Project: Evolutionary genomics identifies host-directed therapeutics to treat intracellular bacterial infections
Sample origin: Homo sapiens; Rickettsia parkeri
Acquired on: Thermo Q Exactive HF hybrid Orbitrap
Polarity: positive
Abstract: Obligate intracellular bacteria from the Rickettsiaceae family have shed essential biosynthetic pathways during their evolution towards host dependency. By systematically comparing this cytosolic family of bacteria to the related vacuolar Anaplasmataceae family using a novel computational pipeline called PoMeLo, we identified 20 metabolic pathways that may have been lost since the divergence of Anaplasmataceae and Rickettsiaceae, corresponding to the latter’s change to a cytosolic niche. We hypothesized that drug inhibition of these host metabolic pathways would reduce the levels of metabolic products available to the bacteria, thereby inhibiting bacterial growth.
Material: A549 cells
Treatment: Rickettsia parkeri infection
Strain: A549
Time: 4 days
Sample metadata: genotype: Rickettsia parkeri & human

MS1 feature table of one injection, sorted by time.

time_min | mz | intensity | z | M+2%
1.44 | 286.3102 | 4.5e5 | - | -
1.44 | 377.8288 | 4.0e5 | - | -
1.44 | 88.5091 | 2.5e5 | - | -
1.45 | 318.8863 | 1.8e6 | - | -
1.45 | 274.2738 | 1.6e6 | 1 | -
1.45 | 61.0398 | 9.9e5 | - | -
1.45 | 320.8847 | 8.3e5 | - | -
1.45 | 227.1751 | 8.1e5 | - | -
1.45 | 182.9946 | 7.5e5 | - | -
1.45 | 100.1120 | 5.5e5 | - | -
1.45 | 395.7952 | 4.5e5 | - | -
1.45 | 304.9160 | 4.1e5 | - | -
1.45 | 397.7940 | 3.4e5 | - | -
1.45 | 114.0661 | 2.7e5 | - | -
1.46 | 355.8759 | 6.3e5 | - | -
1.46 | 147.9836 | 3.6e5 | - | -
1.46 | 116.1070 | 2.7e5 | - | -
1.46 | 214.1014 | 4.4e5 | - | -
1.46 | 235.1803 | 3.3e5 | - | -
1.48 | 113.1153 | 5.3e5 | - | -
1.48 | 325.3212 | 3.7e5 | - | -
1.48 | 144.9851 | 3.0e5 | - | -
1.49 | 130.5769 | 1.3e6 | - | -
1.49 | 129.7425 | 1.2e6 | - | -
1.49 | 184.9891 | 4.1e5 | - | -
1.49 | 224.9883 | 4.1e5 | - | -
1.50 | 174.9569 | 4.4e5 | - | -
1.50 | 199.1804 | 2.5e5 | - | -
1.50 | 132.1686 | 3.9e5 | - | -
1.50 | 215.0877 | 3.7e5 | - | -
1.50 | 173.1283 | 3.4e5 | - | -
1.50 | 118.4335 | 3.2e5 | - | -
1.51 | 295.2871 | 7.9e5 | - | -
1.52 | 103.9557 | 8.2e5 | - | -
1.52 | 131.9297 | 6.4e5 | - | -
1.52 | 99.0137 | 5.8e5 | - | -
1.52 | 313.9284 | 4.7e5 | - | -
1.52 | 277.8600 | 3.3e5 | - | -
1.52 | 104.9097 | 2.6e5 | - | -
1.53 | 196.0478 | 5.7e5 | - | -
1.54 | 183.9848 | 9.5e5 | - | -
1.54 | 213.9826 | 1.1e6 | - | -
1.54 | 182.9617 | 3.7e5 | - | -
1.54 | 243.9963 | 3.0e5 | - | -
1.55 | 149.0233 | 4.8e5 | - | -
1.55 | 96.9720 | 3.0e5 | - | -
1.55 | 201.9909 | 2.9e5 | - | -
1.56 | 190.9782 | 2.5e5 | - | -
1.57 | 84.0808 | 1.1e6 | - | -
1.58 | 100.0757 | 2.5e6 | - | -
1.58 | 95.0855 | 4.2e5 | - | -
1.58 | 215.9794 | 3.9e5 | - | -
1.58 | 322.8831 | 2.7e5 | - | -
1.59 | 182.9755 | 5.1e5 | - | -
1.59 | 121.0341 | 4.8e5 | - | -
1.59 | 104.0706 | 3.1e5 | - | -
1.60 | 308.8575 | 4.8e5 | - | -
1.60 | 143.9811 | 2.7e5 | - | -
1.60 | 395.7949 | 2.5e5 | - | -
1.60 | 187.9846 | 2.9e5 | - | -
1.60 | 183.1935 | 2.9e5 | - | -
1.60 | 184.0581 | 2.4e5 | - | -
1.61 | 64.0159 | 7.8e5 | - | -
1.61 | 241.9984 | 7.5e5 | - | -
1.61 | 341.9235 | 7.0e5 | - | -
1.61 | 141.0544 | 5.3e5 | - | -
1.61 | 116.0819 | 4.8e5 | - | -
1.61 | 224.2005 | 3.3e5 | - | -
1.61 | 70.0652 | 2.8e5 | - | -
1.62 | 174.9532 | 1.5e6 | - | -
1.62 | 147.9836 | 6.0e5 | - | -
1.62 | 162.0761 | 4.6e5 | - | -
1.62 | 139.9955 | 3.4e5 | - | -
1.62 | 103.1311 | 3.9e5 | - | -
1.63 | 161.9695 | 3.0e5 | - | -
1.63 | 75.0998 | 2.8e5 | - | -
1.63 | 98.9616 | 2.7e5 | - | -
1.64 | 140.0471 | 9.8e5 | - | -
1.64 | 251.1853 | 3.5e5 | - | -
1.65 | 328.0412 | 3.2e5 | - | -
1.66 | 103.9557 | 9.5e5 | - | -
1.66 | 107.0703 | 2.7e5 | - | -
1.66 | 296.1351 | 7.2e5 | - | -
1.66 | 338.3415 | 5.0e5 | - | -
1.66 | 210.0581 | 3.3e5 | - | -
1.66 | 75.0553 | 3.0e5 | - | -
1.67 | 196.0480 | 4.5e5 | - | -
1.67 | 102.0913 | 3.4e5 | - | -
1.67 | 256.0267 | 3.2e5 | - | -
1.68 | 121.9663 | 5.3e5 | - | -
1.68 | 295.2873 | 4.4e5 | - | -
1.68 | 72.0444 | 4.2e5 | - | -
1.68 | 87.0553 | 6.8e5 | - | -
1.69 | 240.1805 | 3.8e5 | - | -
1.70 | 139.0566 | 8.4e5 | - | -
1.70 | 217.1048 | 4.8e5 | - | -
1.70 | 130.1334 | 2.8e6 | - | -
1.71 | 212.1490 | 1.9e6 | - | -
1.71 | 196.1261 | 1.1e6 | - | -
1.71 | 97.0397 | 2.8e5 | - | -
1.72 | 99.0137 | 4.5e5 | - | -
1.72 | 139.0198 | 3.9e5 | - | -
1.73 | 192.1381 | 4.4e5 | - | -
1.74 | 299.9124 | 2.8e6 | - | -
1.74 | 73.0888 | 6.0e5 | - | -
1.74 | 335.8764 | 5.4e5 | - | -
1.74 | 297.9171 | 4.0e5 | - | -
1.74 | 109.5214 | 3.5e5 | - | -
1.74 | 180.1592 | 3.4e5 | - | -
1.76 | 198.1767 | 4.4e5 | - | -
1.76 | 343.2410 | 4.1e5 | - | -
1.76 | 130.5774 | 2.4e6 | - | -
1.76 | 197.9799 | 1.3e6 | - | -
1.76 | 176.9593 | 4.9e5 | - | -
1.76 | 105.9539 | 2.7e5 | - | -
1.76 | 210.0583 | 2.7e5 | - | -
1.77 | 72.0810 | 6.9e5 | - | -
1.77 | 131.9297 | 5.3e5 | - | -
1.78 | 158.9487 | 1.4e6 | - | -
1.78 | 256.1753 | 1.3e6 | - | -
1.78 | 133.0760 | 5.3e5 | - | -
1.78 | 73.0889 | 5.2e5 | - | -
1.78 | 233.1118 | 5.1e5 | - | -
1.78 | 215.0875 | 4.2e5 | - | -
1.78 | 239.1487 | 1.2e6 | - | -
1.78 | 200.9789 | 8.0e5 | - | -
1.78 | 86.0966 | 5.6e5 | - | -
1.79 | 203.9710 | 1.5e6 | - | -
1.79 | 171.9929 | 1.4e6 | - | -
1.79 | 316.9025 | 1.2e6 | - | -
1.79 | 130.9664 | 1.0e6 | - | -
1.79 | 198.9783 | 7.4e5 | - | -
1.79 | 92.0369 | 3.6e5 | - | -
1.80 | 301.9129 | 4.8e5 | - | -
1.80 | 97.5144 | 4.3e5 | - | -
1.81 | 181.0143 | 5.3e5 | - | -
1.81 | 362.8953 | 4.0e5 | - | -
1.81 | 415.0112 | 2.9e5 | - | -
1.82 | 300.2015 | 1.1e6 | - | -
1.82 | 241.9984 | 5.0e5 | - | -
1.83 | 122.0965 | 1.1e6 | - | -
1.83 | 158.1539 | 3.7e5 | - | -
1.83 | 142.9589 | 3.2e5 | - | -
1.83 | 318.8862 | 3.0e5 | - | -
1.84 | 80.0494 | 1.4e6 | - | -
1.85 | 136.0617 | 1.6e6 | - | -
1.85 | 297.9170 | 3.0e5 | - | -
1.85 | 215.9795 | 2.9e5 | - | -
1.85 | 97.0396 | 2.7e5 | - | -
1.85 | 125.9723 | 2.8e5 | - | -
1.85 | 121.9661 | 2.4e5 | - | -
1.87 | 344.2275 | 5.2e5 | - | -
1.87 | 140.9616 | 4.7e5 | - | -
1.87 | 130.1853 | 4.4e5 | - | -
1.87 | 145.9544 | 3.1e5 | - | -
1.87 | 182.9932 | 2.6e5 | - | -
1.87 | 99.0136 | 2.5e5 | - | -
1.88 | 116.0705 | 9.0e5 | - | -
1.88 | 110.5218 | 6.8e5 | - | -
1.88 | 182.9753 | 3.5e5 | - | -
1.88 | 77.0390 | 2.4e5 | - | -
1.89 | 180.1018 | 2.1e6 | - | -
1.89 | 120.0807 | 3.1e5 | - | -
1.90 | 100.0757 | 2.4e6 | - | -
1.90 | 300.0924 | 5.8e5 | 1 | -
1.90 | 128.1433 | 4.2e5 | - | -
1.91 | 116.0818 | 5.1e5 | - | -
1.91 | 64.0159 | 4.3e5 | - | -
1.91 | 183.9848 | 3.2e5 | - | -
1.91 | 244.9976 | 2.7e5 | - | -
1.91 | 129.1386 | 6.3e5 | - | -
1.91 | 388.2538 | 3.7e5 | - | -
1.92 | 243.0020 | 6.7e5 | - | -
1.92 | 147.9836 | 3.1e5 | - | -
1.93 | 217.9859 | 2.6e5 | - | -
1.95 | 214.0800 | 4.4e5 | - | -
1.97 | 100.0757 | 2.8e6 | - | -
1.97 | 113.9637 | 2.1e6 | - | -
1.97 | 432.2801 | 2.8e5 | - | -
1.98 | 150.0549 | 1.6e6 | - | -
1.98 | 61.0398 | 1.0e6 | - | -
1.98 | 142.9911 | 3.5e5 | - | -
1.98 | 250.0932 | 3.2e5 | - | -
1.98 | 182.9761 | 2.6e5 | - | -
1.99 | 176.1182 | 5.4e5 | - | -
2.00 | 80.0495 | 1.6e6 | - | -
2.01 | 84.0808 | 1.0e6 | - | -
2.01 | 214.1008 | 5.5e5 | - | -
2.01 | 160.0968 | 5.0e5 | - | -
2.01 | 95.0491 | 2.5e5 | - | -
2.02 | 116.0706 | 8.4e5 | - | -
2.02 | 242.0109 | 7.3e5 | - | -
2.02 | 382.9621 | 2.5e5 | - | -
2.03 | 100.0757 | 2.4e6 | - | -
2.04 | 61.0398 | 1.0e6 | - | -
2.04 | 196.1796 | 2.3e5 | - | -
2.05 | 214.0799 | 4.8e5 | - | -
2.05 | 196.1611 | 2.9e5 | - | -
2.06 | 83.0604 | 1.3e6 | - | -
2.06 | 110.5219 | 5.1e5 | - | -
2.06 | 246.2426 | 3.3e5 | - | -
2.06 | 72.0444 | 2.4e5 | - | -
2.09 | 84.0808 | 1.1e6 | - | -
2.09 | 224.2006 | 2.9e5 | - | -
2.09 | 98.5120 | 2.5e6 | - | -
2.10 | 135.1015 | 7.7e5 | - | -
2.12 | 100.0757 | 2.2e6 | - | -
2.12 | 77.0390 | 3.2e5 | - | -
2.14 | 83.0604 | 1.3e6 | - | -
2.14 | 86.0601 | 8.2e5 | - | -
2.14 | 146.0812 | 6.8e5 | - | -
2.14 | 134.0812 | 4.4e5 | - | -
2.16 | 100.0757 | 2.5e6 | - | -
2.16 | 77.0390 | 2.6e5 | - | -
2.17 | 116.0706 | 9.3e5 | 1 | -
2.17 | 350.0103 | 4.2e5 | - | -
2.20 | 214.1015 | 4.3e5 | - | -
2.20 | 77.0390 | 2.7e5 | - | -
2.22 | 134.0811 | 5.2e5 | - | -
2.22 | 116.1434 | 5.1e5 | - | -
2.22 | 162.1025 | 3.2e5 | - | -
2.23 | 142.9912 | 2.9e5 | - | -
2.23 | 139.0502 | 4.5e5 | - | -
2.24 | 116.0706 | 9.7e5 | - | -
2.25 | 106.0863 | 2.6e5 | - | -
2.25 | 214.0994 | 4.7e5 | - | -
2.27 | 60.0446 | 1.1e6 | - | -
2.27 | 206.1021 | 2.5e5 | - | -
2.28 | 130.0685 | 4.0e5 | - | -
2.28 | 328.0410 | 3.1e5 | - | -
2.28 | 146.0811 | 2.9e5 | - | -
2.29 | 140.9958 | 7.5e5 | - | -
2.29 | 316.2117 | 5.0e5 | - | -
2.29 | 177.0733 | 3.1e5 | - | -
2.31 | 87.0263 | 4.9e5 | - | -
2.31 | 272.1854 | 3.6e5 | - | -
2.31 | 128.0706 | 2.9e5 | - | -
2.31 | 322.9912 | 2.9e5 | - | -
2.31 | 183.9843 | 2.4e5 | - | -
2.31 | 83.0604 | 1.3e6 | - | -
2.33 | 265.9698 | 2.6e5 | - | -
2.33 | 72.0444 | 2.6e5 | - | -
2.34 | 113.9637 | 1.7e6 | - | -
2.34 | 84.0808 | 1.1e6 | - | -
2.34 | 100.0757 | 2.6e6 | - | -
2.34 | 93.0738 | 7.2e5 | - | -
2.34 | 271.0197 | 6.3e5 | - | -
2.34 | 176.0666 | 3.8e5 | - | -
2.35 | 97.9688 | 1.3e6 | - | -
2.36 | 77.0390 | 2.7e5 | - | -
2.36 | 214.1014 | 4.4e5 | - | -
2.37 | 74.0601 | 3.5e5 | - | -
2.37 | 142.9619 | 2.7e5 | - | -
2.37 | 183.9848 | 2.6e5 | - | -
2.38 | 142.1339 | 2.5e6 | 1 | -
2.39 | 176.0664 | 3.3e5 | - | -
2.40 | 176.0646 | 4.3e5 | - | -
2.40 | 330.9155 | 3.7e5 | - | -
2.40 | 196.1590 | 3.1e5 | - | -
2.40 | 318.8863 | 3.0e5 | - | -
2.40 | 321.0691 | 7.4e5 | 1 | -
2.42 | 425.9727 | 2.5e5 | - | -
2.42 | 64.0159 | 4.3e5 | - | -
2.42 | 182.9759 | 2.6e5 | - | -
2.44 | 77.0390 | 2.6e5 | - | -
2.45 | 100.0757 | 2.5e6 | - | -
2.45 | 113.9637 | 1.6e6 | - | -
2.45 | 214.0799 | 3.8e5 | - | -
2.45 | 280.0425 | 5.1e5 | - | -
2.45 | 110.5218 | 2.9e5 | - | -
2.46 | 305.8991 | 2.5e5 | - | -
2.47 | 192.1130 | 1.1e6 | 1 | -
2.49 | 190.0531 | 1.4e6 | 1 | -
2.49 | 144.1383 | 1.1e6 | 1 | -
2.49 | 95.0855 | 3.4e5 | - | -
2.49 | 142.9620 | 2.8e5 | - | -
2.51 | 77.0390 | 2.5e5 | - | -
2.51 | 61.0398 | 1.4e6 | - | -
2.53 | 100.0757 | 2.5e6 | - | -
2.54 | 136.1121 | 3.1e5 | - | -
2.54 | 174.1851 | 2.7e5 | - | -
2.55 | 142.9912 | 2.8e5 | - | -
2.56 | 177.0733 | 3.3e5 | - | -
2.57 | 147.0474 | 4.4e5 | - | -
2.57 | 187.1439 | 2.4e5 | - | -
2.59 | 114.0914 | 1.2e6 | - | -
2.59 | 176.0646 | 5.7e5 | - | -
2.60 | 100.0757 | 2.5e6 | - | -
2.60 | 191.9620 | 1.1e6 | - | -
2.60 | 110.5218 | 3.1e5 | - | -
2.60 | 196.1798 | 2.7e5 | - | -
2.60 | 160.9644 | 8.2e5 | - | -
2.60 | 193.9589 | 3.6e5 | - | -
2.63 | 102.0550 | 2.4e6 | - | -
2.63 | 60.0446 | 1.1e6 | - | -
2.63 | 111.0202 | 8.1e5 | - | -
2.63 | 83.0604 | 1.5e6 | - | -
2.63 | 189.1596 | 3.9e5 | - | -
2.65 | 98.5120 | 1.3e6 | - | -
2.68 | 86.0964 | 1.1e6 | - | -
2.68 | 273.0201 | 3.2e5 | - | -
2.68 | 333.9304 | 2.6e5 | - | -
2.69 | 214.0799 | 4.1e5 | - | -
2.71 | 113.9637 | 1.3e6 | - | -
2.71 | 214.1014 | 4.2e5 | - | -
2.73 | 159.0474 | 1.9e6 | - | -
2.73 | 123.0553 | 1.7e6 | - | -
2.73 | 215.0696 | 4.0e5 | - | -
2.75 | 100.0757 | 2.5e6 | - | -
2.75 | 114.0550 | 1.0e6 | - | -
2.75 | 132.0655 | 9.3e5 | 1 | -
2.75 | 130.0685 | 5.7e5 | - | -
2.75 | 177.0733 | 5.7e5 | - | -
2.75 | 125.1073 | 4.3e5 | - | -
2.76 | 87.0263 | 9.1e5 | 1 | -
2.76 | 414.0826 | 4.7e5 | - | -
2.76 | 340.0748 | 3.0e5 | - | -
2.76 | 280.1175 | 2.8e5 | - | -
2.76 | 194.9798 | 2.6e5 | - | -
2.76 | 299.0484 | 2.5e5 | - | -
2.77 | 84.0808 | 1.1e6 | 1 | -
2.77 | 335.9309 | 2.4e5 | - | -
2.78 | 176.0653 | 6.8e5 | - | -
2.78 | 262.1091 | 3.5e5 | - | -
2.78 | 293.1206 | 5.7e5 | 1 | -
2.78 | 331.2048 | 5.2e5 | - | -
2.78 | 435.1804 | 4.4e5 | - | -
2.78 | 315.1025 | 3.1e5 | - | -
2.78 | 199.9956 | 2.6e5 | - | -
2.78 | 103.9556 | 2.4e5 | - | -
2.78 | 364.1748 | 2.3e5 | - | -
2.79 | 77.0388 | 2.6e5 | - | -
2.81 | 101.0404 | 2.8e5 | - | -
2.81 | 214.0737 | 2.5e5 | - | -
2.82 | 309.1509 | 2.6e6 | - | -
2.82 | 335.1472 | 1.4e6 | - | -
2.82 | 210.1143 | 1.4e6 | 1 | -
2.82 | 410.1800 | 9.6e5 | - | -
2.82 | 409.1839 | 7.4e5 | - | -
2.82 | 436.1765 | 4.3e5 | - | -
2.82 | 209.1179 | 4.0e5 | - | -
2.82 | 193.0878 | 4.0e5 | - | -
2.82 | 236.1106 | 3.5e5 | - | -
2.82 | 337.1822 | 3.4e5 | - | -
2.82 | 308.1547 | 3.4e5 | - | -
2.82 | 354.1540 | 3.3e5 | - | -
2.82 | 380.1502 | 2.9e5 | - | -
2.82 | 292.1244 | 2.8e5 | - | -
2.82 | 353.1577 | 2.4e5 | - | -
2.83 | 336.1434 | 1.9e6 | - | -
2.83 | 338.1784 | 7.1e5 | 1 | -
2.83 | 138.0913 | 6.6e5 | - | -
2.83 | 176.0810 | 6.2e5 | - | -
2.83 | 334.1509 | 3.8e5 | - | -
2.83 | 372.0899 | 3.2e5 | - | -
2.83 | 379.1541 | 3.1e5 | - | -
2.83 | 279.1212 | 2.3e5 | - | -
2.83 | 331.0633 | 1.4e6 | - | -
2.83 | 374.0903 | 2.4e5 | - | -
2.85 | 214.1010 | 4.3e5 | - | -
2.87 | 77.0390 | 2.8e5 | - | -
2.87 | 245.1860 | 4.1e5 | - | -
2.90 | 138.0913 | 8.5e5 | - | -
2.90 | 321.0691 | 7.6e5 | 1 | -
2.90 | 219.0797 | 5.2e5 | - | -
2.90 | 100.0757 | 2.3e6 | - | -
2.90 | 110.0649 | 1.7e6 | 1 | -
2.90 | 103.1311 | 1.5e6 | - | -
2.90 | 114.0913 | 1.1e6 | - | -
2.90 | 423.1055 | 6.6e5 | 1 | -
2.90 | 140.9958 | 4.9e5 | - | -
2.90 | 196.1589 | 2.6e5 | - | -
2.91 | 280.0425 | 6.3e5 | - | -
2.91 | 202.1800 | 3.4e5 | - | -
2.91 | 176.0667 | 3.1e5 | - | -
2.91 | 316.0192 | 2.5e5 | - | -
2.91 | 236.0529 | 2.5e5 | - | -
2.92 | 98.5120 | 1.1e6 | - | -
2.92 | 123.0965 | 2.6e5 | - | -
2.94 | 132.1019 | 2.6e6 | 1 | -
2.94 | 146.1539 | 1.4e6 | 1 | -
2.94 | 214.0799 | 4.2e5 | - | -
2.94 | 77.0390 | 2.5e5 | - | -
2.95 | 98.5120 | 8.7e5 | - | -
2.96 | 214.1003 | 4.1e5 | - | -
2.96 | 414.0462 | 3.5e5 | 1 | -
2.96 | 196.1799 | 2.7e5 | - | -
2.98 | 77.0390 | 2.8e5 | - | -
2.99 | 103.1311 | 1.8e6 | - | -
2.99 | 83.0604 | 1.3e6 | - | -
3.00 | 100.0757 | 2.4e6 | - | -
3.00 | 196.1611 | 2.4e5 | - | -
3.01 | 112.1120 | 2.7e6 | - | -
3.01 | 84.0808 | 1.1e6 | - | -
3.01 | 84.0444 | 3.6e5 | - | -
3.02 | 83.0603 | 1.6e6 | - | -
3.02 | 103.1314 | 1.1e6 | - | -
3.02 | 214.1015 | 4.3e5 | - | -
3.02 | 77.0390 | 3.3e5 | - | -
3.03 | 316.9887 | 2.7e5 | - | -
